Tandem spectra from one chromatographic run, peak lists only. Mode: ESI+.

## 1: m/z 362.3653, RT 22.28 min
{119.0841, 210}
{120.0874, 209}
{121.0907, 42}
{240.2652, 23}
{241.2687, 73}
{242.2718, 44}
{243.2845, 12}
{244.2878, 6}
{362.3646, 999}

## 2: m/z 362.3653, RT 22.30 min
{119.1149, 411}
{119.9856, 690}
{186.1947, 40}
{189.0102, 20}
{240.2089, 187}
{241.3003, 999}
{242.2340, 995}
{243.3036, 254}
{244.2849, 124}
{269.3307, 28}
{276.8862, 29}
{299.1354, 25}
{302.3787, 22}
{307.0582, 35}
{320.2041, 43}
{321.0125, 27}
{326.3598, 51}
{333.9510, 22}
{344.2031, 193}
{345.2392, 79}

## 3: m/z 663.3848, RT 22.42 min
{184.0355, 55}
{185.0798, 29}
{501.3602, 999}
{502.4340, 149}
{551.3863, 93}
{578.3916, 57}
{589.4645, 37}
{605.0987, 76}
{607.4553, 452}
{619.0337, 32}
{645.2994, 101}
{646.2973, 40}

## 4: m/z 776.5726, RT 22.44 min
{184.0423, 443}
{390.3649, 145}
{414.3890, 149}
{464.2138, 103}
{478.3935, 104}
{484.4509, 107}
{549.3940, 77}
{558.2375, 124}
{591.5643, 999}
{642.4730, 135}
{662.1709, 93}
{676.4513, 71}
{715.2302, 171}
{732.9675, 100}
{740.8024, 126}
{744.1185, 90}
{745.8757, 134}
{748.6304, 117}
{750.2211, 78}
{758.3792, 258}
{759.3700, 341}
{762.0448, 81}

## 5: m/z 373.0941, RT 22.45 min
{283.2593, 999}
{284.2628, 724}
{285.0047, 20}
{287.0027, 76}
{357.0632, 130}

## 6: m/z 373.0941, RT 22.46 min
{283.2048, 999}
{284.2330, 238}
{357.0594, 370}

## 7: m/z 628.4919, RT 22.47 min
{97.1001, 42}
{111.1153, 32}
{117.0896, 100}
{131.0687, 41}
{133.0843, 999}
{177.1098, 269}
{221.1354, 30}
{285.2748, 26}
{569.3135, 51}

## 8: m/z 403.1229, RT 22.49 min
{267.2648, 87}
{268.2673, 27}
{283.2593, 999}
{284.2627, 303}

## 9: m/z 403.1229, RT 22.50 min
{267.3122, 72}
{283.2214, 999}
{284.2386, 198}
{303.3168, 23}
{329.1964, 41}
{384.3331, 34}
{385.3542, 63}
{386.1406, 29}

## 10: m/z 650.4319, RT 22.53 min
{183.9819, 999}
{496.3792, 34}
{530.4382, 109}
{590.3817, 24}
{632.4926, 49}
{633.4640, 67}

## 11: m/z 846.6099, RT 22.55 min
{184.0227, 36}
{482.7497, 31}
{563.5296, 33}
{564.2397, 32}
{566.4561, 38}
{580.0860, 28}
{605.4872, 33}
{621.4042, 28}
{661.6613, 999}
{663.4795, 27}
{684.3330, 42}
{698.1343, 29}
{717.6273, 30}
{729.5314, 30}
{748.5812, 31}
{759.5961, 61}
{761.2704, 29}
{787.6458, 45}
{802.6573, 40}
{811.4141, 53}
{828.5006, 200}
{829.6022, 101}

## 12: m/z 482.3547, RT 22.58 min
{104.1058, 999}
{124.9983, 34}
{184.0708, 174}
{482.3537, 396}

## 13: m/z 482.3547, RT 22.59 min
{104.0429, 999}
{167.9609, 22}
{183.9425, 22}
{283.1665, 38}
{405.3898, 27}
{421.1983, 154}
{423.3301, 36}
{439.3167, 66}
{464.3216, 114}
{465.3782, 256}
{473.8128, 24}

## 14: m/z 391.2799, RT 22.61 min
{71.0608, 59}
{113.1089, 325}
{148.9677, 768}
{167.0190, 174}
{260.9693, 198}
{279.1093, 999}
{373.1982, 106}

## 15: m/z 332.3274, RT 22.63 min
{114.0113, 43}
{119.1088, 161}
{169.1781, 80}
{212.2274, 87}
{214.1921, 86}
{217.0757, 36}
{219.1936, 46}
{232.1916, 43}
{240.2350, 670}
{254.1658, 55}
{269.0931, 105}
{270.0183, 52}
{274.0251, 41}
{276.2872, 41}
{286.0938, 44}
{289.1482, 53}
{290.2580, 999}
{292.2826, 64}
{297.2065, 57}
{314.2612, 264}
{315.1429, 434}
{323.7854, 87}

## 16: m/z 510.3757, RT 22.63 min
{104.1059, 999}
{105.1090, 314}
{106.1094, 40}
{124.9984, 28}
{184.0710, 219}
{185.0746, 51}
{186.0752, 32}
{510.3767, 922}

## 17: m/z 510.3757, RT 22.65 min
{104.1136, 172}
{105.1384, 146}
{184.0583, 230}
{323.2831, 43}
{338.3792, 248}
{423.3802, 51}
{424.1021, 45}
{425.1360, 101}
{449.7196, 84}
{450.4335, 41}
{451.5503, 100}
{452.3465, 116}
{453.2594, 97}
{455.1209, 78}
{465.4287, 136}
{466.6648, 56}
{475.4485, 40}
{478.3516, 61}
{491.5520, 42}
{492.4531, 999}
{493.3933, 525}
{501.8544, 58}

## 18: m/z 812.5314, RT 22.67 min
{184.0742, 45}
{208.0244, 732}
{443.5097, 32}
{530.3703, 53}
{546.5093, 28}
{605.6313, 826}
{627.5516, 519}
{645.6183, 93}
{672.6266, 38}
{714.7216, 474}
{716.2085, 49}
{725.5009, 999}
{726.2771, 47}
{727.6455, 40}
{752.3741, 41}
{753.6456, 38}
{768.5465, 34}
{794.5889, 62}
{795.6323, 58}
{803.7974, 62}

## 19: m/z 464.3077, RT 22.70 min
{155.0084, 43}
{171.1357, 28}
{292.2960, 999}
{310.3063, 497}
{390.2719, 141}
{446.2969, 223}
{464.3056, 235}

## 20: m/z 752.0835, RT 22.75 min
{104.1055, 40}
{111.0433, 33}
{115.0740, 484}
{133.0840, 45}
{143.0684, 999}
{146.9813, 28}
{154.9240, 22}
{171.0627, 200}
{173.1691, 22}
{184.0710, 457}
{219.7655, 27}
{229.1190, 26}
{293.8093, 23}
{307.0684, 22}
{371.8137, 23}
{410.1472, 26}
{443.1282, 28}
{594.6381, 25}
{647.0310, 56}
{653.4786, 53}
{690.1962, 25}

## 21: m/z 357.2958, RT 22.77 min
{115.0375, 410}
{133.0502, 20}
{159.1140, 29}
{227.9217, 61}
{267.9645, 144}
{268.9913, 47}
{282.2757, 94}
{285.0052, 57}
{286.0044, 31}
{287.0031, 245}
{296.2909, 999}
{316.8539, 354}
{326.8486, 101}
{339.2630, 25}

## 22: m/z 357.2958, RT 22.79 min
{113.0677, 174}
{115.0963, 335}
{133.0946, 185}
{159.1090, 49}
{193.1418, 57}
{227.2023, 153}
{236.8189, 42}
{245.0824, 999}
{247.2859, 38}
{265.3225, 68}
{269.0439, 81}
{282.2590, 76}
{296.3553, 745}
{297.2226, 90}
{301.1377, 39}
{313.1726, 43}
{315.2813, 37}
{325.2468, 48}
{326.9995, 40}
{339.2173, 463}
{340.2159, 91}
{348.3317, 45}

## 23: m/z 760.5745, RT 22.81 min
{183.9660, 999}
{280.9662, 39}
{282.1099, 35}
{283.0561, 72}
{397.2271, 47}
{429.2422, 47}
{431.0452, 31}
{443.3940, 46}
{503.4444, 38}
{505.1272, 71}
{543.3932, 34}
{547.2980, 105}
{575.5145, 173}
{606.5258, 70}
{619.6265, 45}
{643.5449, 43}
{676.1814, 38}
{701.9543, 38}
{724.5936, 33}
{742.5820, 90}
{743.5602, 349}
{751.7166, 51}

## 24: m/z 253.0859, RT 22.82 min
{95.0844, 129}
{108.9252, 426}
{109.0996, 119}
{111.1160, 48}
{116.9665, 334}
{123.1156, 87}
{126.9353, 105}
{132.9609, 135}
{137.1307, 61}
{150.9538, 116}
{151.1458, 60}
{168.9816, 999}
{192.9997, 178}
{195.0334, 314}
{197.1133, 61}
{207.2065, 50}
{211.0277, 127}
{217.1922, 49}
{229.9203, 315}
{235.1636, 84}
{235.2021, 86}
{239.9153, 97}

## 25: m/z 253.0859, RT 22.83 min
{137.0789, 22}
{141.0990, 24}
{151.1476, 78}
{153.0713, 25}
{165.0088, 30}
{168.9981, 48}
{171.1461, 22}
{175.0268, 20}
{177.0784, 53}
{179.1755, 36}
{191.1588, 34}
{193.0621, 330}
{195.0905, 670}
{197.2290, 54}
{207.2121, 114}
{211.0416, 532}
{217.2498, 137}
{225.2845, 67}
{235.1505, 999}
{235.9622, 20}

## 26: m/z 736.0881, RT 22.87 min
{99.0429, 138}
{99.0793, 60}
{109.0635, 249}
{127.0736, 773}
{135.0795, 25}
{155.0683, 123}
{173.0779, 47}
{184.0707, 999}
{185.0743, 144}
{191.1391, 25}
{192.1439, 23}
{261.1250, 20}
{617.0304, 83}
{673.0551, 766}

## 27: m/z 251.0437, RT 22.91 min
{117.1430, 42}
{123.0526, 106}
{137.1081, 34}
{149.1271, 95}
{152.9700, 62}
{165.1892, 29}
{173.1989, 29}
{174.9482, 466}
{177.1387, 130}
{179.1375, 58}
{187.0282, 64}
{191.1043, 92}
{193.1721, 180}
{205.0685, 124}
{207.1657, 30}
{208.2060, 36}
{215.1760, 190}
{221.1172, 69}
{223.2202, 92}
{232.1435, 75}
{233.1139, 999}
{234.0869, 146}

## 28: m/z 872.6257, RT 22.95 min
{183.9696, 29}
{453.2343, 24}
{469.2220, 20}
{589.4647, 36}
{685.5055, 29}
{687.5853, 999}
{688.4017, 21}
{785.5565, 138}
{787.3910, 33}
{791.2106, 26}
{792.3088, 20}
{812.6182, 25}
{813.5897, 91}
{828.4098, 29}
{829.7147, 21}
{836.7894, 53}
{841.5977, 39}
{853.9407, 41}
{854.7275, 194}
{855.5693, 83}
{856.3118, 25}

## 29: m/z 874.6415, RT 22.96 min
{101.9200, 46}
{152.8867, 44}
{161.0080, 53}
{168.8497, 45}
{184.0710, 999}
{287.1874, 41}
{300.8140, 43}
{357.7807, 41}
{534.5435, 51}
{622.5810, 54}
{689.6236, 75}
{787.4248, 192}
{788.4228, 47}

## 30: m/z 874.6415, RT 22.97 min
{335.0432, 37}
{590.2999, 42}
{592.2628, 29}
{602.4342, 33}
{646.5081, 26}
{658.4725, 42}
{689.7539, 999}
{690.3660, 27}
{712.8408, 35}
{734.2683, 34}
{780.3557, 46}
{787.6611, 350}
{788.4600, 66}
{815.6707, 70}
{818.4492, 35}
{822.4935, 26}
{830.7655, 93}
{842.7130, 34}
{845.1582, 60}
{856.6556, 205}
{857.5977, 38}
{858.6531, 29}

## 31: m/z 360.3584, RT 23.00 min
{91.0532, 16}
{119.0841, 791}
{240.2654, 212}
{242.2810, 30}
{360.3582, 999}

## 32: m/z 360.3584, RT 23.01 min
{119.0483, 593}
{240.2510, 999}
{241.0740, 20}
{242.2198, 244}
{342.2971, 33}
{343.2983, 54}

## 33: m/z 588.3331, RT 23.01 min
{152.0048, 298}
{219.1714, 254}
{241.1532, 84}
{370.1693, 556}
{588.3331, 999}

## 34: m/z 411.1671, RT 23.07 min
{181.0150, 36}
{217.0279, 204}
{223.1235, 36}
{225.1819, 37}
{249.2984, 37}
{271.3029, 54}
{281.1245, 39}
{283.0886, 38}
{299.3082, 251}
{305.1669, 45}
{327.2563, 58}
{333.2178, 93}
{351.3531, 180}
{353.1702, 61}
{365.3405, 35}
{368.2185, 44}
{369.0941, 503}
{369.8033, 39}
{375.2236, 91}
{379.3414, 103}
{393.0133, 999}
{393.7703, 44}

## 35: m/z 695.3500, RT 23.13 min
{203.9530, 30}
{307.3551, 28}
{387.2434, 33}
{409.2947, 28}
{506.8407, 37}
{508.4518, 56}
{515.5894, 35}
{548.5359, 40}
{575.6681, 27}
{597.6540, 81}
{609.0786, 43}
{610.3574, 999}
{635.3467, 37}
{639.5305, 43}
{643.4833, 32}
{658.9434, 53}
{663.2683, 45}
{668.2825, 75}
{675.3110, 26}
{676.5529, 81}
{677.4574, 105}
{686.5967, 59}

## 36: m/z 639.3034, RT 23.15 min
{147.1149, 89}
{148.1183, 70}
{239.0433, 51}
{240.0467, 29}
{337.0190, 274}
{338.0225, 284}
{339.0246, 209}
{393.0815, 196}
{394.0845, 337}
{395.0862, 307}
{469.1124, 27}
{470.1147, 108}
{471.1174, 150}
{525.1704, 52}
{526.1761, 335}
{527.1785, 736}
{582.2373, 235}
{583.2404, 999}
{639.3107, 38}

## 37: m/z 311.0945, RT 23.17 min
{107.0512, 50}
{163.0585, 10}
{207.0296, 57}
{209.0090, 26}
{223.0246, 83}
{225.0029, 19}
{225.0400, 397}
{227.0194, 27}
{241.0349, 239}
{311.0945, 999}

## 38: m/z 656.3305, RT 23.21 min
{211.2586, 51}
{326.3708, 26}
{506.1241, 50}
{533.3370, 24}
{537.7182, 22}
{573.1337, 32}
{600.3876, 44}
{611.5665, 126}
{628.3860, 43}
{638.4495, 66}
{639.4210, 999}

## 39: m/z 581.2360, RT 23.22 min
{147.1154, 141}
{189.1618, 32}
{219.1720, 30}
{239.0443, 133}
{295.1067, 57}
{337.0202, 622}
{338.0237, 66}
{393.0827, 761}
{394.0861, 107}
{413.0510, 32}
{469.1128, 349}
{470.1159, 75}
{525.1741, 999}
{526.1777, 256}
{581.2365, 877}

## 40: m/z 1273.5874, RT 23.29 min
{525.2768, 137}
{581.2477, 347}
{637.3077, 999}

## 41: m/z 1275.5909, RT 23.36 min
{337.9440, 20}
{465.4281, 25}
{469.2313, 52}
{470.1740, 55}
{525.2075, 156}
{526.2044, 131}
{527.2350, 67}
{581.3187, 249}
{582.3457, 420}
{583.2633, 289}
{637.3777, 752}
{638.3652, 999}
{639.3185, 734}
{640.5342, 25}
{917.6512, 22}
{956.6166, 26}
{1257.0474, 20}

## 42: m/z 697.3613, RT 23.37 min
{136.0607, 25}
{207.0826, 24}
{248.8214, 22}
{269.2592, 23}
{393.0821, 39}
{396.3723, 28}
{463.9984, 29}
{469.0880, 32}
{525.1772, 143}
{581.2350, 999}
{582.2298, 36}
{636.9734, 35}
{637.2966, 321}

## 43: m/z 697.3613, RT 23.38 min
{307.0783, 137}
{347.4277, 323}
{436.2513, 171}
{472.4871, 152}
{483.3567, 233}
{510.3012, 106}
{659.3851, 999}
{660.4674, 985}
{678.5342, 253}
{680.4424, 179}
{681.2966, 416}
{684.8577, 124}
{689.4096, 993}

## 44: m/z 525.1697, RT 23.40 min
{91.0536, 26}
{141.0686, 144}
{147.1155, 26}
{159.0790, 65}
{169.0744, 52}
{175.0137, 37}
{184.0716, 35}
{221.0341, 26}
{227.0446, 120}
{239.0445, 473}
{240.0479, 50}
{283.1068, 75}
{295.1068, 50}
{313.1170, 31}
{337.0204, 239}
{338.0239, 24}
{393.0830, 81}
{413.0511, 226}
{414.0546, 36}
{469.1130, 999}
{470.1161, 208}
{525.1743, 930}

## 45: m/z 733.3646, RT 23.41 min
{184.0123, 966}
{373.4307, 201}
{412.9477, 169}
{442.7690, 172}
{498.8980, 120}
{528.1978, 227}
{582.4003, 262}
{656.5543, 320}
{676.3899, 193}
{677.5771, 299}
{689.7791, 782}
{696.4777, 114}
{703.2931, 370}
{715.3674, 697}
{716.4236, 999}

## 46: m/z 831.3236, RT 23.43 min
{116.8972, 35}
{140.0849, 41}
{184.0709, 999}
{185.0753, 104}
{206.8162, 32}
{236.0652, 40}
{413.0361, 46}
{469.1013, 43}
{525.1523, 110}
{581.2168, 67}
{707.7202, 42}

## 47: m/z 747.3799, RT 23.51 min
{183.9619, 999}
{382.3350, 92}
{406.3493, 121}
{409.1431, 136}
{436.2091, 250}
{467.9452, 114}
{493.9347, 63}
{519.3904, 82}
{547.2924, 312}
{631.6167, 155}
{647.5619, 133}
{662.2303, 100}
{663.2944, 153}
{691.2281, 189}
{720.4518, 198}
{728.4623, 103}
{729.5808, 118}
{730.3245, 320}

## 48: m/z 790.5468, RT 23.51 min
{106.9015, 61}
{106.9519, 65}
{184.0708, 999}
{185.0746, 120}
{282.7151, 59}
{316.7254, 54}
{318.2883, 66}
{469.0941, 172}
{514.6534, 94}
{605.5453, 110}

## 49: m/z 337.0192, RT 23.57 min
{98.9832, 25}
{129.0685, 10}
{131.0841, 8}
{133.0035, 8}
{141.0683, 74}
{151.0137, 112}
{159.0786, 51}
{163.0136, 187}
{169.0740, 24}
{175.0133, 110}
{181.0239, 32}
{184.9976, 7}
{187.0132, 24}
{211.0491, 9}
{221.0335, 11}
{227.0441, 97}
{236.9684, 9}
{239.0439, 29}
{254.9787, 22}
{257.0544, 18}
{307.0097, 14}
{337.0197, 999}

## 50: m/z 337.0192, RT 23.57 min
{83.0576, 520}
{131.0607, 20}
{141.1037, 594}
{151.0727, 135}
{157.1912, 83}
{159.1019, 333}
{162.9583, 999}
{174.9971, 353}
{181.0237, 87}
{187.0628, 56}
{193.0085, 43}
{203.1402, 21}
{211.0184, 73}
{221.0636, 101}
{227.0604, 201}
{239.0987, 507}
{254.9804, 353}
{257.1330, 49}
{267.0591, 58}
{307.0116, 224}
{319.0145, 26}

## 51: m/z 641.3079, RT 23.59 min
{147.1150, 107}
{148.1182, 114}
{189.1612, 36}
{240.0475, 84}
{337.0201, 106}
{338.0215, 197}
{339.0247, 449}
{340.0268, 373}
{341.0294, 178}
{394.0869, 111}
{395.0855, 415}
{396.0890, 454}
{397.0912, 215}
{471.1166, 111}
{472.1205, 181}
{473.1234, 168}
{526.1511, 43}
{527.1790, 140}
{528.1809, 573}
{529.1833, 779}
{584.2431, 404}
{585.2451, 999}

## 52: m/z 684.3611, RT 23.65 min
{149.0428, 104}
{184.0709, 112}
{221.0815, 171}
{225.0393, 110}
{227.8496, 25}
{239.0922, 79}
{268.9778, 25}
{281.0486, 46}
{299.0575, 79}
{341.0140, 279}
{355.0654, 345}
{359.0240, 335}
{400.9782, 37}
{429.0826, 388}
{525.1542, 43}
{526.1805, 30}
{527.1789, 47}
{569.3943, 79}
{582.2385, 310}
{583.2410, 758}
{638.2995, 110}
{639.3030, 999}

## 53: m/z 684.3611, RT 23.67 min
{171.1767, 20}
{216.1584, 30}
{283.3167, 40}
{341.2660, 66}
{405.4409, 51}
{429.3539, 60}
{443.8895, 33}
{456.2981, 59}
{503.6101, 33}
{537.5968, 38}
{538.6208, 42}
{638.0773, 82}
{639.3818, 889}
{642.6104, 95}
{648.4915, 49}
{653.3365, 77}
{666.6055, 93}
{684.3550, 999}

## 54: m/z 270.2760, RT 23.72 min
{158.1519, 244}
{229.9209, 8}
{270.2757, 999}

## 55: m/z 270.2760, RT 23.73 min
{140.9723, 79}
{158.1667, 999}
{159.0608, 89}
{172.2051, 81}
{213.1959, 86}

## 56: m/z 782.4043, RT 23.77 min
{124.9981, 48}
{146.9797, 465}
{184.0707, 999}
{201.8523, 33}
{201.8647, 29}
{216.1713, 39}
{424.8387, 38}
{559.6638, 36}
{577.5087, 171}
{591.3892, 31}
{599.4911, 265}
{670.0658, 34}
{723.4766, 59}

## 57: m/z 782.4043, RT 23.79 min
{184.0517, 72}
{498.2570, 32}
{519.2666, 37}
{524.5109, 52}
{575.5020, 57}
{577.8372, 42}
{585.6024, 42}
{590.6372, 37}
{599.6493, 127}
{660.2367, 49}
{661.1411, 50}
{667.5427, 64}
{678.4675, 42}
{694.3210, 40}
{695.3126, 51}
{697.3074, 124}
{719.3534, 51}
{723.4885, 999}
{724.5123, 36}
{739.6023, 35}
{764.5358, 65}
{765.5525, 64}

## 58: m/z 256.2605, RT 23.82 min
{57.0581, 51}
{71.0532, 144}
{74.0707, 91}
{102.1042, 293}
{111.0730, 63}
{113.9975, 60}
{137.1759, 89}
{158.1129, 121}
{163.2145, 110}
{172.1839, 145}
{179.1419, 61}
{182.2059, 129}
{186.2037, 380}
{197.1813, 184}
{198.1732, 164}
{212.2346, 168}
{214.1839, 220}
{215.0826, 195}
{219.2109, 62}
{228.2526, 152}
{238.1544, 999}
{239.2920, 608}

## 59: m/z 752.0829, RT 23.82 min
{114.0900, 38}
{115.0740, 491}
{125.0579, 30}
{133.0842, 29}
{143.0683, 999}
{145.0131, 21}
{171.0628, 215}
{184.0707, 326}
{185.0743, 34}
{277.2131, 27}
{506.3014, 21}
{509.1252, 21}
{525.1550, 68}
{647.0389, 82}
{653.4778, 23}
{654.4903, 24}
{659.2838, 22}
{660.2770, 22}

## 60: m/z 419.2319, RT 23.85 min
{117.0307, 239}
{181.0641, 25}
{193.0622, 152}
{219.0711, 75}
{221.0815, 456}
{275.0995, 20}
{297.0941, 999}
{297.7039, 25}
{323.1780, 25}
{401.2323, 38}

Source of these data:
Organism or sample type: Homo sapiens
Acquired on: LTQ Orbitrap Velos
Material: cultured lung cells, lipid extract
Treatment: mock infection
Strain: Calu-3
Time: 7 h
Extract: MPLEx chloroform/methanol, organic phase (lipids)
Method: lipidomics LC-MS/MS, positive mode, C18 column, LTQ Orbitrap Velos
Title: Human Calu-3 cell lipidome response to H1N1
